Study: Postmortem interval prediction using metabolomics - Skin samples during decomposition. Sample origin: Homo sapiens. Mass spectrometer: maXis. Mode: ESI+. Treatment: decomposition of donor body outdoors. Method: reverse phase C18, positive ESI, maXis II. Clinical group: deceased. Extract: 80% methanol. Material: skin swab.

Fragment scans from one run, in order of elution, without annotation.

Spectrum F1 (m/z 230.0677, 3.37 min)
mz & Int. \\
215.0214 & 1000 \\
105.0335 & 646 \\
189.1139 & 531 \\
211.0924 & 296 \\
230.0692 & 296 \\
105.0081 & 253 \\
189.0556 & 249 \\
98.0483 & 224 \\
149.0457 & 217 \\
99.0436 & 209 \\

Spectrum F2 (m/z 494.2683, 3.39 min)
mz & Int. \\
494.2692 & 1000 \\
283.1442 & 221 \\
133.0867 & 148 \\
233.0799 & 132 \\
177.1070 & 123 \\
285.0633 & 118 \\
393.2072 & 110 \\
492.2417 & 109 \\
221.1476 & 96 \\
133.0704 & 95 \\

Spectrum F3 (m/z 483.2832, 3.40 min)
mz & Int. \\
177.1129 & 1000 \\
133.0849 & 989 \\
275.1274 & 460 \\
166.0891 & 457 \\
89.0614 & 425 \\
261.1041 & 409 \\
188.0996 & 294 \\
134.0889 & 275 \\
177.0861 & 270 \\
221.1399 & 254 \\

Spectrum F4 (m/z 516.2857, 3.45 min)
mz & Int. \\
516.2842 & 1000 \\
211.1635 & 475 \\
277.1099 & 308 \\
307.1799 & 205 \\
233.0786 & 194 \\
365.1320 & 185 \\
133.0854 & 141 \\
305.1223 & 137 \\
151.0780 & 132 \\
347.1227 & 132 \\

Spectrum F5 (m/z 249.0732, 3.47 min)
mz & Int. \\
249.0710 & 1000 \\
129.0520 & 446 \\
190.1315 & 58 \\
162.0045 & 56 \\
233.1094 & 54 \\
215.0288 & 52 \\
131.0534 & 49 \\
189.0284 & 45 \\
103.0640 & 43 \\
185.0842 & 42 \\

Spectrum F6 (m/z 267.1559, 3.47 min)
mz & Int. \\
267.1548 & 1000 \\
249.0605 & 177 \\
171.1046 & 153 \\
105.0306 & 147 \\
115.0725 & 138 \\
248.1321 & 118 \\
99.0488 & 116 \\
249.1544 & 114 \\
180.0803 & 110 \\
194.0521 & 110 \\

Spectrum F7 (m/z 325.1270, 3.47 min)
mz & Int. \\
323.1454 & 1000 \\
325.1233 & 839 \\
323.1041 & 583 \\
289.1021 & 310 \\
307.1881 & 276 \\
202.1107 & 194 \\
265.0978 & 189 \\
227.1680 & 183 \\
251.1333 & 183 \\
247.1926 & 172 \\

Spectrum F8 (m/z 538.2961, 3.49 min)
mz & Int. \\
177.1121 & 1000 \\
337.1122 & 671 \\
133.0859 & 513 \\
239.1538 & 457 \\
89.0589 & 434 \\
337.0650 & 352 \\
535.3295 & 345 \\
340.2126 & 316 \\
325.1902 & 263 \\
229.0697 & 260 \\

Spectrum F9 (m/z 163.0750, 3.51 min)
mz & Int. \\
163.0775 & 1000 \\
105.0354 & 502 \\
107.0677 & 245 \\
119.0489 & 103 \\
97.9950 & 77 \\
107.0248 & 41 \\

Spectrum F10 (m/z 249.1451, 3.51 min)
mz & Int. \\
249.1439 & 1000 \\
231.1482 & 152 \\
183.0920 & 140 \\
227.0893 & 126 \\
215.0316 & 114 \\
104.9663 & 95 \\
210.9846 & 93 \\
119.0576 & 77 \\
109.1034 & 73 \\
149.1316 & 71 \\

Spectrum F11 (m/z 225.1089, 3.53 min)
mz & Int. \\
225.1059 & 1000 \\
97.0333 & 122 \\
151.0696 & 103 \\
207.0958 & 100 \\
127.0167 & 92 \\
91.0612 & 89 \\
109.0156 & 83 \\
95.0682 & 75 \\
95.0898 & 72 \\
105.0375 & 69 \\

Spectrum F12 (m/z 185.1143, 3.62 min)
mz & Int. \\
185.1152 & 1000 \\
163.1173 & 175 \\
144.1307 & 61 \\
101.9425 & 61 \\
109.0676 & 59 \\
131.0891 & 56 \\
181.0319 & 51 \\
126.0576 & 47 \\
141.0896 & 44 \\
93.0224 & 43 \\

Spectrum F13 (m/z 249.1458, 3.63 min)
mz & Int. \\
249.1428 & 1000 \\
95.0874 & 134 \\
206.1206 & 127 \\
204.1284 & 124 \\
214.9898 & 124 \\
183.0937 & 117 \\
207.1395 & 103 \\
200.0010 & 85 \\
127.0407 & 75 \\
197.0221 & 42 \\

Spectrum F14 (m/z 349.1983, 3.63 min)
mz & Int. \\
347.1629 & 1000 \\
107.0858 & 965 \\
245.1165 & 756 \\
313.2411 & 730 \\
123.1218 & 721 \\
247.1686 & 721 \\
330.1509 & 565 \\
109.0981 & 504 \\
331.2007 & 487 \\
149.0641 & 469 \\

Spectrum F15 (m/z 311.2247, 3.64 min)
mz & Int. \\
237.0880 & 1000 \\
295.1257 & 626 \\
275.1903 & 448 \\
293.2074 & 364 \\
311.2272 & 288 \\
165.0714 & 252 \\
219.0863 & 250 \\
149.1367 & 212 \\
211.0693 & 195 \\
199.0673 & 188 \\

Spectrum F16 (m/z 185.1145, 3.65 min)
mz & Int. \\
185.1134 & 1000 \\
167.1127 & 112 \\
163.1106 & 77 \\
169.0598 & 55 \\
93.0725 & 53 \\
107.0494 & 51 \\
120.0604 & 49 \\
93.0353 & 41 \\
181.0128 & 41 \\
139.1144 & 20 \\

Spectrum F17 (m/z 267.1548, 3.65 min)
mz & Int. \\
267.1585 & 1000 \\
231.1299 & 152 \\
189.1017 & 109 \\
155.0972 & 105 \\
173.0921 & 98 \\
250.1154 & 94 \\
159.0812 & 91 \\
173.0768 & 88 \\
265.0992 & 78 \\
171.1110 & 74 \\

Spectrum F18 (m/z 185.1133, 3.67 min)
mz & Int. \\
185.1137 & 1000 \\
145.1033 & 128 \\
109.1038 & 112 \\
121.1048 & 110 \\
150.1071 & 98 \\
160.9734 & 92 \\
125.0594 & 81 \\
181.0917 & 80 \\
179.1038 & 78 \\
139.1155 & 76 \\

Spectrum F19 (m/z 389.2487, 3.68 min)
mz & Int. \\
389.2480 & 1000 \\
287.1827 & 34 \\
220.9659 & 32 \\
233.0666 & 32 \\
141.1306 & 26 \\
223.0564 & 26 \\
288.0656 & 26 \\
370.2006 & 25 \\
266.0866 & 24 \\
285.1762 & 24 \\

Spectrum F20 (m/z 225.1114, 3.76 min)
mz & Int. \\
119.0469 & 1000 \\
225.1126 & 838 \\
163.0788 & 652 \\
209.1573 & 351 \\
143.0970 & 278 \\
163.0536 & 239 \\
91.0541 & 228 \\
127.1204 & 185 \\
158.0005 & 166 \\
211.2513 & 166 \\

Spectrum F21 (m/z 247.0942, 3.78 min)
mz & Int. \\
229.1458 & 1000 \\
221.1019 & 956 \\
124.0773 & 725 \\
145.0810 & 659 \\
124.0906 & 549 \\
133.0112 & 527 \\
231.1519 & 505 \\
95.0435 & 495 \\
189.0293 & 473 \\
155.1105 & 440 \\

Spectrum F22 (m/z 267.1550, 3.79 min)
mz & Int. \\
267.1555 & 1000 \\
193.1264 & 117 \\
204.0579 & 106 \\
223.1238 & 106 \\
203.1390 & 100 \\
181.1208 & 90 \\
159.1130 & 83 \\
256.0308 & 81 \\
173.1129 & 79 \\
99.0261 & 78 \\

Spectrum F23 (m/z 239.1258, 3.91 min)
mz & Int. \\
239.1224 & 1000 \\
163.0741 & 977 \\
164.0789 & 189 \\
123.1195 & 105 \\
161.1020 & 81 \\
224.1009 & 79 \\
109.0994 & 78 \\
184.0824 & 78 \\
111.0445 & 77 \\
223.1735 & 74 \\

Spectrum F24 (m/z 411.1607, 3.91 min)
mz & Int. \\
411.1611 & 1000 \\
291.1211 & 157 \\
351.1451 & 154 \\
352.1449 & 80 \\
149.1011 & 77 \\
409.2678 & 77 \\
231.0962 & 50 \\
409.1890 & 44 \\
95.0503 & 42 \\
289.0235 & 42 \\

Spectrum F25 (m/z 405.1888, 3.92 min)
mz & Int. \\
405.1850 & 1000 \\
163.0783 & 197 \\
269.1234 & 189 \\
387.2015 & 176 \\
403.1609 & 140 \\
163.0391 & 135 \\
191.1134 & 117 \\
151.0709 & 116 \\
125.0612 & 110 \\
233.0543 & 109 \\

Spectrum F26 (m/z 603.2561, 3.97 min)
mz & Int. \\
365.1339 & 1000 \\
366.1362 & 188 \\
261.1088 & 182 \\
367.1393 & 34 \\
337.1089 & 34 \\
365.0284 & 27 \\
243.0985 & 26 \\
262.1040 & 25 \\
337.0819 & 20 \\

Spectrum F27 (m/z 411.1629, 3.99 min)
mz & Int. \\
411.1641 & 1000 \\
351.1458 & 218 \\
388.1482 & 126 \\
291.0849 & 110 \\
149.0630 & 89 \\
409.2723 & 81 \\
393.3069 & 80 \\
245.1409 & 79 \\
409.2293 & 78 \\
233.0647 & 76 \\

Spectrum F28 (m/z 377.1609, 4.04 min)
mz & Int. \\
258.1002 & 1000 \\
105.0341 & 243 \\
313.0959 & 153 \\
197.0149 & 142 \\
215.0223 & 136 \\
295.0805 & 135 \\
160.9875 & 84 \\
179.0019 & 54 \\
259.1011 & 51 \\
163.0757 & 50 \\

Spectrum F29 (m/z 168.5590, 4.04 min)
mz & Int. \\
105.0362 & 1000 \\
151.1061 & 325 \\
133.0195 & 180 \\
111.0374 & 152 \\
109.0511 & 125 \\
141.1218 & 69 \\

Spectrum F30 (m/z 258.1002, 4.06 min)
mz & Int. \\
258.1025 & 1000 \\
163.0737 & 896 \\
215.0215 & 860 \\
105.0328 & 798 \\
164.0799 & 707 \\
239.1296 & 336 \\
240.1358 & 326 \\
197.0094 & 211 \\
191.0616 & 183 \\
160.9897 & 168 \\

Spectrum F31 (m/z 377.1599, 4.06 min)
mz & Int. \\
258.1029 & 1000 \\
295.0815 & 719 \\
215.0188 & 650 \\
313.0935 & 391 \\
160.9803 & 281 \\
277.0662 & 278 \\
260.1024 & 273 \\
93.0721 & 231 \\
149.0654 & 212 \\
159.0858 & 207 \\

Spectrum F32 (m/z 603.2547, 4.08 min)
mz & Int. \\
365.1336 & 1000 \\
261.1081 & 249 \\
366.1375 & 186 \\
262.1142 & 41 \\
367.2063 & 26 \\
367.1345 & 25 \\
365.1929 & 23 \\

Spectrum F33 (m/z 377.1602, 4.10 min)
mz & Int. \\
258.0984 & 1000 \\
295.0834 & 186 \\
160.9886 & 115 \\
197.0123 & 101 \\
215.0184 & 99 \\
313.0906 & 99 \\
105.0343 & 72 \\
197.0836 & 62 \\
178.9987 & 51 \\
259.1073 & 49 \\

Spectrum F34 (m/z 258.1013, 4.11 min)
mz & Int. \\
215.0202 & 1000 \\
197.0090 & 863 \\
160.9915 & 846 \\
163.0766 & 774 \\
164.0765 & 621 \\
240.1300 & 515 \\
105.0325 & 507 \\
191.0593 & 346 \\
117.0894 & 310 \\
239.1233 & 280 \\

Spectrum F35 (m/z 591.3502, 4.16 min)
mz & Int. \\
261.1078 & 1000 \\
353.2289 & 935 \\
354.2298 & 208 \\
262.1115 & 152 \\
353.1500 & 66 \\
259.0972 & 45 \\
355.2361 & 37 \\
277.2060 & 30 \\
351.2192 & 25 \\
353.1015 & 24 \\

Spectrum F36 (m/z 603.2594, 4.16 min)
mz & Int. \\
365.1354 & 1000 \\
261.1110 & 254 \\
366.1384 & 167 \\
262.1111 & 81 \\
367.1366 & 57 \\
259.0919 & 28 \\
243.0934 & 27 \\
365.0276 & 21 \\

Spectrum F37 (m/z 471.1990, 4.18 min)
mz & Int. \\
261.1088 & 1000 \\
233.0757 & 383 \\
259.0924 & 260 \\
262.1147 & 120 \\
260.0971 & 43 \\
469.2341 & 36 \\
234.0830 & 25 \\

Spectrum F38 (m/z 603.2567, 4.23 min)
mz & Int. \\
365.1342 & 1000 \\
261.1096 & 225 \\
366.1418 & 169 \\
366.1026 & 63 \\
365.0552 & 47 \\
601.2310 & 40 \\
365.0278 & 35 \\
367.1412 & 31 \\
600.2535 & 30 \\
134.0638 & 21 \\

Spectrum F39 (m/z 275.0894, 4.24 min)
mz & Int. \\
150.0642 & 1000 \\
137.0957 & 802 \\
123.0796 & 753 \\
217.1538 & 716 \\
141.0954 & 679 \\
119.0849 & 654 \\
163.1533 & 617 \\
149.0912 & 580 \\
165.1146 & 580 \\
239.1705 & 568 \\

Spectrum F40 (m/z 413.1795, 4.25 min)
mz & Int. \\
149.0576 & 1000 \\
193.0841 & 571 \\
203.0963 & 444 \\
307.1237 & 405 \\
247.1111 & 323 \\
411.2372 & 306 \\
235.1340 & 288 \\
115.0250 & 244 \\
150.0611 & 232 \\
203.0741 & 232 \\

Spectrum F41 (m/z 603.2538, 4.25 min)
mz & Int. \\
365.1345 & 1000 \\
261.1089 & 270 \\
366.1405 & 186 \\
259.0917 & 71 \\
262.1095 & 61 \\
367.1408 & 55 \\
365.0544 & 45 \\
260.0945 & 34 \\
261.0647 & 33 \\
365.1822 & 30 \\

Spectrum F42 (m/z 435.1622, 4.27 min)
mz & Int. \\
435.1631 & 1000 \\
245.1392 & 241 \\
235.1281 & 182 \\
377.1576 & 115 \\
415.2400 & 82 \\
175.1122 & 58 \\
433.2214 & 57 \\
227.1259 & 56 \\
433.2490 & 54 \\
397.2193 & 48 \\

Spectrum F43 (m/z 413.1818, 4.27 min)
mz & Int. \\
259.0970 & 1000 \\
175.1162 & 984 \\
261.0929 & 918 \\
261.1076 & 862 \\
203.0899 & 797 \\
359.1914 & 797 \\
351.1595 & 764 \\
411.1886 & 756 \\
147.1184 & 740 \\
149.0626 & 740 \\

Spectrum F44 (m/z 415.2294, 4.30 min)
mz & Int. \\
261.1109 & 1000 \\
415.2289 & 653 \\
117.0711 & 283 \\
259.0788 & 199 \\
351.2455 & 155 \\
209.0669 & 145 \\
125.0973 & 141 \\
85.0595 & 131 \\
262.0917 & 131 \\
245.1030 & 130 \\

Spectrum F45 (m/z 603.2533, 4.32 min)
mz & Int. \\
365.1323 & 1000 \\
261.1089 & 198 \\
366.1370 & 193 \\
283.1654 & 83 \\
337.0991 & 83 \\
367.1313 & 62 \\
261.0674 & 60 \\
113.0571 & 30 \\
259.0789 & 30 \\
243.1028 & 29 \\

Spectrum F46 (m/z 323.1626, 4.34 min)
mz & Int. \\
323.1657 & 1000 \\
307.1684 & 95 \\
253.1599 & 78 \\
173.0777 & 69 \\
307.2062 & 69 \\
113.0846 & 62 \\
91.0524 & 61 \\
261.1124 & 60 \\
304.1676 & 60 \\
136.0924 & 59 \\

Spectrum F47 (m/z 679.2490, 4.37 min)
mz & Int. \\
365.1359 & 1000 \\
337.1043 & 508 \\
366.1367 & 214 \\
338.1063 & 115 \\
365.0629 & 64 \\
351.2221 & 63 \\
367.2037 & 52 \\
353.2225 & 37 \\
338.0700 & 31 \\
385.2368 & 26 \\

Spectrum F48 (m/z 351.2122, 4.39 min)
mz & Int. \\
351.2119 & 1000 \\
349.2021 & 99 \\
147.1134 & 30 \\
212.0112 & 22 \\
251.1294 & 21 \\
105.0193 & 19 \\
195.0624 & 19 \\
94.0678 & 18 \\
182.1376 & 17 \\
221.1055 & 16 \\

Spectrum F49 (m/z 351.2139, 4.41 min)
mz & Int. \\
351.2115 & 1000 \\
349.1965 & 65 \\
223.0624 & 27 \\
189.1201 & 21 \\
349.1221 & 20 \\
149.0675 & 20 \\
207.0772 & 19 \\
273.2207 & 19 \\
333.3001 & 17 \\
95.0465 & 17 \\

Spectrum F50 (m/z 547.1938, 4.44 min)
mz & Int. \\
337.1016 & 1000 \\
338.1065 & 176 \\
233.0768 & 111 \\
234.0700 & 32 \\

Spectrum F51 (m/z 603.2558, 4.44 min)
mz & Int. \\
365.1312 & 1000 \\
261.1050 & 361 \\
366.1368 & 190 \\
365.0674 & 80 \\
287.1291 & 58 \\
261.0590 & 54 \\
337.1049 & 50 \\
275.1305 & 48 \\
365.0181 & 48 \\
243.0915 & 45 \\

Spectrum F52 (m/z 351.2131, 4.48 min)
mz & Int. \\
351.2120 & 1000 \\
349.1920 & 169 \\
308.1891 & 49 \\
152.1017 & 47 \\
247.1469 & 46 \\
225.0894 & 42 \\
334.1769 & 42 \\
349.1089 & 40 \\
97.0653 & 39 \\
299.2146 & 39 \\

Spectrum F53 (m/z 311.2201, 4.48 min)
mz & Int. \\
311.2162 & 1000 \\
100.0230 & 989 \\
293.2059 & 973 \\
166.9549 & 695 \\
309.2014 & 675 \\
116.0188 & 447 \\
118.0351 & 443 \\
239.0003 & 424 \\
254.0571 & 370 \\
165.0830 & 340 \\

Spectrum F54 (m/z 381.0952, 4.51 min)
mz & Int. \\
381.0913 & 1000 \\
233.0786 & 667 \\
247.1833 & 219 \\
363.2401 & 190 \\
181.0702 & 154 \\
85.0514 & 137 \\
361.2224 & 133 \\
169.0887 & 129 \\
293.1838 & 125 \\
107.0838 & 123 \\

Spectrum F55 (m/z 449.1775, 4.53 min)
mz & Int. \\
449.1781 & 1000 \\
333.0916 & 108 \\
447.2347 & 62 \\
245.1443 & 42 \\
233.0773 & 41 \\
185.1063 & 31 \\
261.1183 & 22 \\
241.1207 & 22 \\
229.0777 & 21 \\
259.1240 & 21 \\

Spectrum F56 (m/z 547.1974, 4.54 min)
mz & Int. \\
337.1042 & 1000 \\
338.1098 & 192 \\
233.0824 & 137 \\
339.1147 & 41 \\
545.3487 & 31 \\
335.1875 & 27 \\
335.1642 & 24 \\
165.0939 & 23 \\
338.0337 & 22 \\

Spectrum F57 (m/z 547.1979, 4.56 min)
mz & Int. \\
337.1059 & 1000 \\
338.1086 & 182 \\
233.0798 & 146 \\
233.0550 & 41 \\
337.0134 & 41 \\
234.0840 & 36 \\
261.1132 & 33 \\
339.1141 & 32 \\
545.3506 & 24 \\
339.0910 & 20 \\

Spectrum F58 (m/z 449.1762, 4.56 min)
mz & Int. \\
449.1787 & 1000 \\
149.0635 & 230 \\
229.0668 & 184 \\
429.2483 & 64 \\
233.0571 & 57 \\
241.1450 & 56 \\
446.1882 & 55 \\
447.2516 & 54 \\
203.1262 & 47 \\
396.2794 & 47 \\

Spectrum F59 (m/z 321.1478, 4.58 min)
mz & Int. \\
321.1498 & 1000 \\
319.1388 & 507 \\
319.1796 & 392 \\
159.1083 & 294 \\
261.0808 & 280 \\
137.0609 & 269 \\
243.1703 & 262 \\
221.0753 & 248 \\
263.1095 & 210 \\
125.0955 & 203 \\

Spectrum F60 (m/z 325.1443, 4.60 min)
mz & Int. \\
267.0987 & 1000 \\
213.0958 & 517 \\
213.0755 & 449 \\
289.1808 & 441 \\
309.1937 & 357 \\
268.0911 & 315 \\
307.1859 & 315 \\
255.1341 & 293 \\
127.1322 & 285 \\
237.0827 & 274 \\

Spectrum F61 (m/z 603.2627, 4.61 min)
mz & Int. \\
365.1378 & 1000 \\
261.1115 & 248 \\
366.1384 & 223 \\
353.1078 & 53 \\
245.1185 & 47 \\
365.0632 & 46 \\
365.0184 & 43 \\
291.1922 & 40 \\
601.2419 & 39 \\
262.1177 & 38 \\

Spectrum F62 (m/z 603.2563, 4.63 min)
mz & Int. \\
365.1331 & 1000 \\
261.1071 & 222 \\
366.1390 & 187 \\
367.1381 & 66 \\
366.1026 & 61 \\
353.0926 & 56 \\
601.3374 & 47 \\
261.0688 & 41 \\
233.0774 & 40 \\
365.0083 & 40 \\

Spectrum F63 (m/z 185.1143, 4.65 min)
mz & Int. \\
185.1128 & 1000 \\
156.0771 & 97 \\
125.0993 & 96 \\
181.1314 & 78 \\
167.1395 & 74 \\
83.0710 & 59 \\
112.1117 & 59 \\
161.0956 & 58 \\
146.9433 & 33 \\

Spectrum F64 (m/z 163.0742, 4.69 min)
mz & Int. \\
163.0728 & 1000 \\
105.0326 & 281 \\
106.0303 & 88 \\
101.0856 & 44 \\
89.0611 & 23 \\

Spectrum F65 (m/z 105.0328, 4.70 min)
mz & Int. \\
105.0322 & 1000 \\
104.9906 & 136 \\
105.0634 & 25 \\

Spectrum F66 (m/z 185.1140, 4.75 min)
mz & Int. \\
185.1109 & 1000 \\
167.0710 & 129 \\
163.0297 & 120 \\
139.0942 & 116 \\
95.0809 & 114 \\
164.1069 & 113 \\
167.1009 & 92 \\
143.0820 & 68 \\
110.9696 & 42 \\

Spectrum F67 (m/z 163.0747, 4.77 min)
mz & Int. \\
163.0775 & 1000 \\
105.0349 & 271 \\
105.0198 & 106 \\
146.0667 & 83 \\
106.0320 & 82 \\
105.0013 & 55 \\

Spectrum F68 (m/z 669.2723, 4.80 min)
mz & Int. \\
669.2719 & 1000 \\
549.2364 & 245 \\
609.2325 & 195 \\
337.1019 & 142 \\
610.2656 & 126 \\
353.1004 & 117 \\
355.2369 & 69 \\
353.2307 & 68 \\
169.0970 & 67 \\
429.1964 & 66 \\

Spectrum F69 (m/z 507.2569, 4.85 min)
mz & Int. \\
261.1104 & 1000 \\
261.0684 & 117 \\
262.1104 & 102 \\
269.1378 & 67 \\
505.2649 & 47 \\
270.1424 & 32 \\
269.1026 & 28 \\
263.0999 & 23 \\
505.3674 & 23 \\
349.1621 & 22 \\

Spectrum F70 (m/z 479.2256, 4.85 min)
mz & Int. \\
233.0804 & 1000 \\
269.1348 & 128 \\
234.0805 & 112 \\
235.0919 & 25 \\
277.1387 & 24 \\
279.2377 & 23 \\
276.0921 & 22 \\
267.1600 & 22 \\
415.2826 & 22 \\
199.1206 & 21 \\

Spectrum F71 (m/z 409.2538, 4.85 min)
mz & Int. \\
409.2534 & 1000 \\
269.1319 & 55 \\
407.2268 & 52 \\
407.2516 & 43 \\
185.1204 & 32 \\
351.1907 & 32 \\
339.1939 & 29 \\
375.3300 & 29 \\
335.2159 & 29 \\
143.1076 & 26 \\

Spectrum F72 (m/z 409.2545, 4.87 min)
mz & Int. \\
409.2542 & 1000 \\
407.2586 & 136 \\
390.2222 & 41 \\
407.1764 & 39 \\
407.0290 & 33 \\
163.0814 & 28 \\
109.0971 & 27 \\
107.0489 & 26 \\
189.1217 & 25 \\
245.1525 & 24 \\

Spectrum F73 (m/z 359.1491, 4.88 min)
mz & Int. \\
163.0735 & 1000 \\
105.0367 & 206 \\
166.0977 & 191 \\
99.0449 & 176 \\
168.1082 & 176 \\
251.1248 & 176 \\
275.1088 & 176 \\
164.0848 & 171 \\
163.0348 & 161 \\
193.0518 & 161 \\

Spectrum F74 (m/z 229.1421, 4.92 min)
mz & Int. \\
229.1445 & 1000 \\
149.0602 & 252 \\
109.1004 & 166 \\
155.1036 & 104 \\
211.1018 & 100 \\
103.0291 & 79 \\
173.1095 & 79 \\
111.0687 & 67 \\
107.0716 & 65 \\
174.1113 & 58 \\

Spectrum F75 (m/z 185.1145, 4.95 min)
mz & Int. \\
185.1141 & 1000 \\
167.0743 & 166 \\
125.0591 & 135 \\
170.0600 & 128 \\
131.0767 & 96 \\
124.1183 & 93 \\
151.0781 & 93 \\
139.1148 & 88 \\
105.0330 & 79 \\
127.0624 & 79 \\

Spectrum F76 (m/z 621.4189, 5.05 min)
mz & Int. \\
621.4195 & 1000 \\
307.0924 & 385 \\
337.0956 & 166 \\
365.1289 & 80 \\
307.0408 & 73 \\
619.3231 & 73 \\
308.0828 & 61 \\
305.1490 & 60 \\
619.2280 & 56 \\
335.2446 & 55 \\

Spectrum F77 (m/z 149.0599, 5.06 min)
mz & Int. \\
149.0604 & 1000 \\
105.0347 & 243 \\

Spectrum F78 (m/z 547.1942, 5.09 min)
mz & Int. \\
337.1052 & 1000 \\
338.1111 & 315 \\
233.0767 & 195 \\
335.2241 & 176 \\
545.3418 & 92 \\
261.1162 & 79 \\
339.1173 & 58 \\
336.2180 & 57 \\
336.9944 & 37 \\
338.2347 & 34 \\

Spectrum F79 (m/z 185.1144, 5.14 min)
mz & Int. \\
185.1150 & 1000 \\
107.0898 & 130 \\
127.1061 & 110 \\
169.0770 & 98 \\
126.0671 & 83 \\

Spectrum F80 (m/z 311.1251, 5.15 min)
mz & Int. \\
311.1232 & 1000 \\
277.2099 & 571 \\
291.1963 & 539 \\
295.2202 & 502 \\
293.2064 & 395 \\
295.1715 & 356 \\
275.1839 & 217 \\
225.0964 & 188 \\
177.1186 & 185 \\
212.1398 & 171 \\

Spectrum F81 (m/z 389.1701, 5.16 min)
mz & Int. \\
389.1669 & 1000 \\
136.9170 & 302 \\
341.1241 & 292 \\
190.9522 & 248 \\
341.0942 & 242 \\
355.2126 & 174 \\
359.1360 & 168 \\
359.1080 & 166 \\
337.2744 & 164 \\
353.1424 & 149 \\

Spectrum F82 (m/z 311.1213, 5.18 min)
mz & Int. \\
311.1189 & 1000 \\
295.2288 & 625 \\
99.0761 & 401 \\
293.2213 & 347 \\
293.2001 & 321 \\
291.1900 & 307 \\
151.0811 & 222 \\
309.2038 & 208 \\
133.1034 & 198 \\
295.1872 & 196 \\

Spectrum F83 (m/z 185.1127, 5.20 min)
mz & Int. \\
185.1113 & 1000 \\
166.1163 & 101 \\
127.1400 & 92 \\
167.1041 & 87 \\

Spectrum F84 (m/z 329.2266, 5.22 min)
mz & Int. \\
211.1250 & 1000 \\
295.2288 & 840 \\
277.2083 & 696 \\
293.2195 & 667 \\
296.2254 & 481 \\
311.2081 & 414 \\
275.2076 & 392 \\
173.1075 & 384 \\
141.1214 & 367 \\
93.0592 & 346 \\

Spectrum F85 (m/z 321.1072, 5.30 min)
mz & Int. \\
321.1090 & 1000 \\
176.0869 & 134 \\
261.2251 & 80 \\
203.0778 & 75 \\
89.0274 & 67 \\
271.2801 & 66 \\
319.2480 & 61 \\
248.1494 & 59 \\
226.2204 & 55 \\
211.0578 & 54 \\

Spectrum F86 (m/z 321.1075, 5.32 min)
mz & Int. \\
321.1096 & 1000 \\
145.0841 & 119 \\
125.1072 & 105 \\
154.1622 & 93 \\
179.1761 & 87 \\
303.1112 & 77 \\
249.2200 & 76 \\
163.0953 & 75 \\
261.1122 & 75 \\
197.2007 & 72 \\

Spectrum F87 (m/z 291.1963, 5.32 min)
mz & Int. \\
210.0750 & 1000 \\
193.1259 & 987 \\
253.1801 & 920 \\
245.0536 & 907 \\
137.1262 & 840 \\
211.2122 & 840 \\
99.0423 & 773 \\
215.0281 & 773 \\
159.0818 & 760 \\
99.0731 & 747 \\

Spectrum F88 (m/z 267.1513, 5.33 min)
mz & Int. \\
249.1565 & 1000 \\
247.2363 & 973 \\
209.1143 & 905 \\
215.0248 & 784 \\
114.0113 & 743 \\
203.0509 & 743 \\
93.0694 & 702 \\
182.0772 & 702 \\
139.1045 & 689 \\
265.1843 & 662 \\

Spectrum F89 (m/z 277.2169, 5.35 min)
mz & Int. \\
277.2208 & 1000 \\
241.2031 & 224 \\
96.0916 & 216 \\
189.1227 & 140 \\
175.1139 & 138 \\
122.1109 & 135 \\
109.1013 & 129 \\
95.0709 & 125 \\
233.2191 & 123 \\
257.0456 & 117 \\

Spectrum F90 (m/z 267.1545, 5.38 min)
mz & Int. \\
250.1819 & 1000 \\
138.0926 & 932 \\
233.1171 & 904 \\
253.0415 & 671 \\
249.1478 & 603 \\
169.1564 & 562 \\
265.1822 & 466 \\
265.2251 & 370 \\
189.2139 & 247 \\
249.1945 & 151 \\

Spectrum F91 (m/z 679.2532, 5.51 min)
mz & Int. \\
365.1364 & 1000 \\
337.1022 & 526 \\
366.1372 & 250 \\
338.1078 & 130 \\
365.0661 & 51 \\
363.1199 & 50 \\
367.2119 & 50 \\
337.0340 & 39 \\
367.1374 & 25 \\
366.0760 & 22 \\

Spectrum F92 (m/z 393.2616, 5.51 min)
mz & Int. \\
393.2573 & 1000 \\
391.2081 & 83 \\
125.1289 & 67 \\
133.0854 & 64 \\
181.1896 & 58 \\
250.1452 & 58 \\
97.0384 & 54 \\
375.2952 & 51 \\
195.0997 & 50 \\
275.0533 & 49 \\

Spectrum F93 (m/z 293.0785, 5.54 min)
mz & Int. \\
293.0793 & 1000 \\
149.0624 & 155 \\
165.1314 & 113 \\
277.2209 & 83 \\
95.0774 & 70 \\
259.1546 & 70 \\
291.1927 & 64 \\
275.1988 & 62 \\
169.0589 & 58 \\
195.0717 & 49 \\

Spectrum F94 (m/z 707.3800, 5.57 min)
mz & Int. \\
393.2612 & 1000 \\
337.1037 & 378 \\
394.2575 & 233 \\
338.1093 & 126 \\
365.1312 & 121 \\
337.2367 & 87 \\
394.2208 & 79 \\
393.1750 & 58 \\
366.1379 & 41 \\
339.2523 & 35 \\

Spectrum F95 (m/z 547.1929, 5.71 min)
mz & Int. \\
337.1031 & 1000 \\
338.1084 & 287 \\
233.0780 & 118 \\
545.3608 & 82 \\
339.1147 & 28 \\

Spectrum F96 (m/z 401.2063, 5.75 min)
mz & Int. \\
401.2073 & 1000 \\
399.2946 & 376 \\
399.2580 & 333 \\
177.0592 & 240 \\
149.0608 & 209 \\
267.0513 & 206 \\
172.0903 & 163 \\
175.0723 & 156 \\
187.1490 & 132 \\
305.1801 & 130 \\

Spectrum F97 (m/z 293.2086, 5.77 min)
mz & Int. \\
275.2031 & 1000 \\
219.1784 & 673 \\
179.1471 & 532 \\
159.0842 & 515 \\
291.1975 & 433 \\
274.1904 & 392 \\
121.1067 & 386 \\
276.1945 & 386 \\
99.0772 & 380 \\
259.1923 & 351 \\

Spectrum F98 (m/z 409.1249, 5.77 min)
mz & Int. \\
409.1236 & 1000 \\
407.1403 & 203 \\
287.0657 & 93 \\
407.2990 & 93 \\
407.2215 & 90 \\
392.3628 & 78 \\
393.3014 & 71 \\
393.3269 & 69 \\
259.1799 & 67 \\
339.2338 & 67 \\

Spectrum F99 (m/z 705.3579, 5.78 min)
mz & Int. \\
391.2424 & 1000 \\
365.1338 & 505 \\
337.0964 & 180 \\
393.1293 & 153 \\
392.2376 & 141 \\
337.0613 & 86 \\
392.2025 & 62 \\
91.0564 & 60 \\
393.2350 & 58 \\
361.2509 & 57 \\

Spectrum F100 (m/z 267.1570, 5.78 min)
mz & Int. \\
249.1427 & 1000 \\
197.1328 & 615 \\
183.1372 & 606 \\
205.1491 & 596 \\
169.1130 & 586 \\
251.2026 & 577 \\
234.1488 & 567 \\
121.1000 & 538 \\
107.0914 & 519 \\
185.1517 & 519 \\

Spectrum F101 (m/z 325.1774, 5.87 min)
mz & Int. \\
213.0476 & 1000 \\
156.9905 & 708 \\
269.1103 & 506 \\
325.1727 & 502 \\
323.2170 & 347 \\
138.9742 & 159 \\
98.9863 & 158 \\
151.1107 & 129 \\
307.2676 & 129 \\
267.1296 & 113 \\

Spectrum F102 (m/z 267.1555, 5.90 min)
mz & Int. \\
267.1559 & 1000 \\
135.1190 & 148 \\
265.1244 & 134 \\
157.1171 & 127 \\
205.1621 & 118 \\
97.0985 & 106 \\
232.1266 & 98 \\
249.2215 & 98 \\
175.1265 & 94 \\
223.2125 & 94 \\

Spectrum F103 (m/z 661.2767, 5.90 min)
mz & Int. \\
347.1544 & 1000 \\
337.1020 & 480 \\
365.1313 & 424 \\
366.1384 & 190 \\
345.1833 & 137 \\
348.1677 & 122 \\
337.0608 & 113 \\
221.1647 & 92 \\
291.0891 & 89 \\
346.1841 & 86 \\

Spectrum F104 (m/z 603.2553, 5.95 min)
mz & Int. \\
261.1104 & 1000 \\
365.1347 & 923 \\
366.1388 & 198 \\
262.1119 & 150 \\
263.0963 & 28 \\
367.1301 & 24 \\
259.0930 & 22 \\

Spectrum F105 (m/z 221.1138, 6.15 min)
mz & Int. \\
163.0735 & 1000 \\
105.0339 & 506 \\
164.0776 & 181 \\
215.0240 & 122 \\
219.0249 & 112 \\
164.0097 & 83 \\
105.0891 & 27 \\
164.8945 & 25 \\

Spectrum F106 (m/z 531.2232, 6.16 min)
mz & Int. \\
362.1225 & 1000 \\
163.0744 & 444 \\
503.1353 & 394 \\
399.1093 & 271 \\
105.0332 & 169 \\
521.1490 & 140 \\
381.0987 & 135 \\
133.0857 & 110 \\
504.1414 & 80 \\
160.9932 & 79 \\

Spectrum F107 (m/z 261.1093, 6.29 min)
mz & Int. \\
261.1127 & 1000 \\
186.0100 & 39 \\
231.0774 & 36 \\
238.0576 & 34 \\
257.0729 & 33 \\
259.0984 & 30 \\
167.1775 & 28 \\
243.1574 & 27 \\
221.0453 & 18 \\
256.9561 & 13 \\

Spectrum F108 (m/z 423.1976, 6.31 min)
mz & Int. \\
407.3325 & 1000 \\
367.1272 & 738 \\
371.2771 & 606 \\
109.1016 & 594 \\
239.1051 & 563 \\
178.1223 & 513 \\
227.2048 & 475 \\
421.2407 & 475 \\
180.9959 & 469 \\
177.1151 & 438 \\

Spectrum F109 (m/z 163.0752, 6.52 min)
mz & Int. \\
163.0724 & 1000 \\
105.0335 & 704 \\
106.0192 & 76 \\

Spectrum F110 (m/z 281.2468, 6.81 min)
mz & Int. \\
263.2289 & 1000 \\
281.2432 & 862 \\
245.2244 & 793 \\
91.0515 & 519 \\
97.1039 & 514 \\
135.1147 & 417 \\
153.1245 & 404 \\
165.1288 & 399 \\
171.0809 & 376 \\
95.0852 & 339 \\

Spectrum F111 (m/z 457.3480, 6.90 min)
mz & Int. \\
457.3490 & 1000 \\
455.3462 & 200 \\
207.1773 & 65 \\
229.1621 & 54 \\
437.3417 & 35 \\
233.1472 & 25 \\
327.1473 & 18 \\
271.0788 & 18 \\
189.1600 & 16 \\
215.1447 & 16 \\

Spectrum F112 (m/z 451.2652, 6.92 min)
mz & Int. \\
451.2659 & 1000 \\
435.3644 & 134 \\
449.2503 & 90 \\
436.3540 & 73 \\
395.2076 & 62 \\
166.0887 & 51 \\
207.1220 & 50 \\
187.0973 & 46 \\
405.3337 & 46 \\
341.3167 & 44 \\

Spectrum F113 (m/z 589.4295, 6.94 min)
mz & Int. \\
589.4268 & 1000 \\
587.3842 & 42 \\
233.0655 & 25 \\
151.1126 & 25 \\
587.3433 & 19 \\
315.0976 & 17 \\
345.2223 & 17 \\
281.1490 & 15 \\
278.2091 & 14 \\
306.0484 & 14 \\

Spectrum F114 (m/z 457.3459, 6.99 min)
mz & Int. \\
457.3481 & 1000 \\
211.2057 & 57 \\
135.0470 & 33 \\
439.3120 & 26 \\
153.0567 & 26 \\
103.0809 & 23 \\
455.3428 & 23 \\
178.9679 & 21 \\
269.0647 & 20 \\
181.0867 & 15 \\

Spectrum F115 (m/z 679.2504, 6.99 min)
mz & Int. \\
365.1350 & 1000 \\
677.4775 & 608 \\
337.1041 & 444 \\
366.1364 & 192 \\
338.1045 & 90 \\
367.1401 & 33 \\

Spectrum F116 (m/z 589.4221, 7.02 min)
mz & Int. \\
589.4285 & 1000 \\
409.3539 & 35 \\
587.3890 & 34 \\
337.1014 & 22 \\
569.3998 & 20 \\
471.2421 & 18 \\
587.3135 & 18 \\
440.2975 & 17 \\
349.1742 & 15 \\
169.1046 & 14 \\

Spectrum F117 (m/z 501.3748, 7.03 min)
mz & Int. \\
501.3746 & 1000 \\
261.1098 & 48 \\
115.0779 & 38 \\
261.0662 & 35 \\
157.1244 & 27 \\
233.0786 & 27 \\
262.0978 & 26 \\
117.0900 & 26 \\
368.9563 & 25 \\
125.0950 & 25 \\

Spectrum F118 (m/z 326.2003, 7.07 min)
mz & Int. \\
326.2051 & 1000 \\
307.2722 & 110 \\
126.1208 & 109 \\
261.2656 & 70 \\
318.0232 & 57 \\
307.2458 & 56 \\
303.2741 & 49 \\
139.1057 & 41 \\
284.2903 & 38 \\
149.1380 & 33 \\
